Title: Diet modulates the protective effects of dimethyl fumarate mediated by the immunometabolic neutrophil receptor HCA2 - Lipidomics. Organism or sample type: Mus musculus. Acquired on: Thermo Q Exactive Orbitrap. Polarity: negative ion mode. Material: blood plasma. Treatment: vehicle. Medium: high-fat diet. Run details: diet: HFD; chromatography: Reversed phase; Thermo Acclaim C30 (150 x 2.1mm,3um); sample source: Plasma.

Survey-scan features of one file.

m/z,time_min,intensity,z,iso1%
1186.641,17.30,5.9e4,1,76
1254.626,17.30,5.6e4,1,58
1322.613,17.30,4.6e4,1,55
1390.599,17.30,3.8e4,1,48
854.668,17.30,3.8e4,1,61
729.639,17.34,5.2e5,1,47
677.554,17.34,3.4e5,1,53
984.747,17.34,3.3e5,1,65
780.636,17.34,1.5e5,1,46
828.546,17.34,8.6e4,1,41
858.711,17.34,8.3e4,-,-
978.759,17.34,5.5e4,1,59
822.642,17.34,4.3e4,-,-
794.598,17.37,1.4e5,1,55
724.650,17.37,7.9e4,1,49
694.639,17.37,7.8e4,-,-
762.529,17.37,7.6e4,1,44
779.540,17.37,6.5e4,-,-
857.680,17.37,5.6e4,-,-
928.802,17.37,5.1e4,1,50
800.517,17.37,4.3e4,-,-
726.665,17.37,4.3e4,-,-
794.556,17.37,4.3e4,-,-
986.801,17.37,4.2e4,-,-
716.542,17.37,4.0e4,1,66
765.561,17.37,3.8e4,-,-
1010.763,17.40,2.5e5,1,64
796.522,17.40,1.4e5,1,46
748.610,17.40,1.1e5,1,56
762.561,17.40,6.6e4,1,41
664.629,17.40,5.4e4,1,45
1078.749,17.40,5.4e4,1,53
738.666,17.40,4.1e4,-,-
813.690,17.45,7.3e4,1,48
696.655,17.45,4.9e4,-,-
873.713,17.47,6.3e5,1,53
1028.776,17.47,4.7e4,1,73
836.659,17.50,5.1e4,1,57
870.710,17.52,2.2e5,1,57
824.704,17.52,7.7e4,1,68
784.628,17.58,5.2e4,1,56
960.750,17.61,6.7e5,1,65
1028.737,17.61,1.4e5,1,61
678.646,17.61,1.0e5,1,44
1096.724,17.61,7.4e4,1,64
812.660,17.61,6.7e4,1,51
1164.711,17.61,6.6e4,1,61
1191.789,17.61,6.6e4,1,73
1232.697,17.61,5.0e4,1,67
1009.755,17.61,4.9e4,-,-
1300.684,17.61,3.8e4,1,69
986.765,17.65,3.9e5,1,68
1123.792,17.65,9.7e4,1,67
691.572,17.65,5.7e4,1,47
1004.776,17.65,4.0e4,1,72
1054.749,17.67,7.2e4,1,78
1048.767,17.67,6.5e4,1,69
1060.778,17.67,6.2e4,1,58
745.620,17.67,4.7e4,1,64
1122.736,17.67,4.3e4,-,-
834.645,17.69,1.3e5,1,53
900.713,17.69,6.1e4,1,61
626.364,17.69,4.0e4,1,41
1009.805,17.73,7.2e4,1,40
652.630,17.76,8.6e4,1,50
982.800,17.76,6.8e4,1,72
1149.805,17.76,6.1e4,1,72
1038.864,17.76,3.7e4,1,82
682.641,17.79,3.0e5,1,46
636.635,17.79,1.9e5,1,48
786.644,17.79,1.4e5,1,50
672.612,17.79,1.0e5,1,49
699.631,17.79,1.0e5,1,48
936.749,17.82,7.2e4,1,61
1036.778,17.84,7.7e4,1,61
736.686,17.84,4.9e4,1,55
963.765,17.87,5.4e4,-,-
726.666,17.90,1.2e5,1,53
716.636,17.90,4.5e4,1,55
836.657,17.92,1.8e5,1,47
680.660,17.92,1.3e5,1,56
874.693,17.92,1.0e5,1,61
1062.792,17.92,5.2e4,1,41
904.645,17.92,4.8e4,1,45
1055.751,17.92,4.7e4,-,-
1024.770,17.92,4.3e4,1,44
762.625,17.95,3.5e5,1,47
808.615,17.95,3.2e5,1,53
810.537,17.95,3.1e5,1,52
738.664,17.95,2.4e5,1,50
708.653,17.95,2.1e5,1,56
1344.274,17.95,2.1e5,1,83
793.555,17.95,2.0e5,1,55
1334.245,17.95,2.0e5,1,81
776.576,17.95,1.6e5,1,58
942.814,17.95,1.5e5,1,69
814.532,17.95,1.3e5,1,44
1064.814,17.95,1.0e5,-,-
728.558,17.95,9.5e4,1,58
771.665,17.95,6.9e4,1,71
1146.818,17.95,5.5e4,-,-
392.391,17.95,4.2e4,-,-
1086.788,17.95,3.9e4,1,85
984.844,17.95,3.9e4,-,-
776.544,17.98,1.7e5,1,46
924.710,17.98,1.3e5,1,57
710.668,17.98,8.9e4,-,-
783.526,18.02,1.8e5,1,50
1004.772,18.02,1.7e5,1,66
884.724,18.07,1.2e5,1,63
838.717,18.07,4.3e4,1,47
890.691,18.09,1.2e5,1,57
887.728,18.09,1.0e5,1,53
812.659,18.09,7.2e4,1,51
1030.789,18.09,4.1e4,1,83
916.708,18.15,1.5e5,1,56
980.777,18.17,9.0e4,1,65
1012.781,18.25,3.7e5,1,69
1080.767,18.25,7.9e4,1,77
1148.754,18.25,4.4e4,1,76
1216.742,18.25,4.1e4,1,60
1006.786,18.28,4.7e4,1,52
939.677,18.28,3.8e4,1,59
1038.795,18.31,1.2e5,1,74
696.656,18.34,6.4e5,1,48
650.650,18.34,3.7e5,1,47
686.627,18.34,2.3e5,1,53
713.646,18.34,2.0e5,1,44
868.746,18.34,1.7e5,1,54
858.718,18.34,5.3e4,-,-
885.736,18.34,5.0e4,1,77
666.645,18.34,4.8e4,1,48
694.676,18.37,1.4e5,1,46
740.682,18.41,1.4e5,1,53
862.615,18.41,5.7e4,1,64
730.653,18.41,5.7e4,1,52
1151.822,18.46,7.7e4,1,84
985.801,18.46,4.9e4,-,-
649.372,18.46,3.9e4,-,-
662.650,18.49,2.4e5,1,45
1056.767,18.49,2.1e5,1,63
725.646,18.49,1.5e5,1,52
1011.819,18.49,1.2e5,1,63
1124.755,18.49,1.2e5,1,69
1192.742,18.49,1.1e5,1,62
938.764,18.49,8.8e4,1,65
1260.728,18.49,7.0e4,1,77
1328.716,18.49,6.9e4,1,68
1396.704,18.49,6.4e4,1,58
1037.784,18.49,5.0e4,-,-
724.687,18.49,4.8e4,1,48
708.656,18.51,4.2e5,1,52
698.627,18.51,1.6e5,1,48
1464.691,18.51,4.6e4,1,76
1150.767,18.51,4.0e4,-,-
1532.678,18.51,4.0e4,1,67
1014.796,18.57,2.8e5,1,72
844.746,18.57,9.0e4,1,49
1082.780,18.57,6.1e4,-,-
743.604,18.65,5.2e4,1,49
964.781,18.69,1.4e5,1,65
991.798,18.69,8.6e4,-,-
868.748,18.72,4.9e4,1,53
1083.786,18.75,5.0e4,-,-
1032.813,18.81,3.7e4,1,79
680.662,18.83,1.4e5,1,50
697.653,18.83,4.4e4,-,-
710.672,18.83,3.7e4,1,47
505.503,18.87,6.1e4,1,36
738.704,18.93,7.3e4,1,47
1008.808,18.96,4.0e4,1,62
722.672,19.00,1.0e5,1,53
676.666,19.00,5.6e4,1,45
1152.789,19.00,5.4e4,1,79
1017.816,19.03,2.5e5,-,-
1040.812,19.03,1.6e5,1,73
1084.798,19.03,8.0e4,1,74
731.604,19.03,6.3e4,-,-
697.489,19.03,4.4e4,-,-
1108.798,19.03,4.1e4,1,59
648.369,19.20,1.1e5,1,43
846.762,19.20,4.9e4,1,47
666.371,19.20,4.1e4,1,46
676.400,19.24,1.4e5,1,44
686.429,19.24,1.3e5,1,41
704.432,19.24,9.8e4,1,42
658.398,19.24,8.5e4,1,43
714.460,19.24,7.4e4,1,46
732.463,19.24,5.0e4,1,49
742.492,19.24,4.0e4,1,48
1016.812,19.26,3.6e5,-,-
1018.823,19.26,1.4e5,-,-
966.793,19.26,9.6e4,1,55
918.722,19.26,4.1e4,1,62
1220.773,19.26,4.1e4,-,-
724.687,19.26,4.0e4,1,48
1086.811,19.26,4.0e4,-,-
768.713,19.30,7.6e4,1,50
722.707,19.30,6.1e4,1,55
1013.829,19.37,6.4e4,1,87
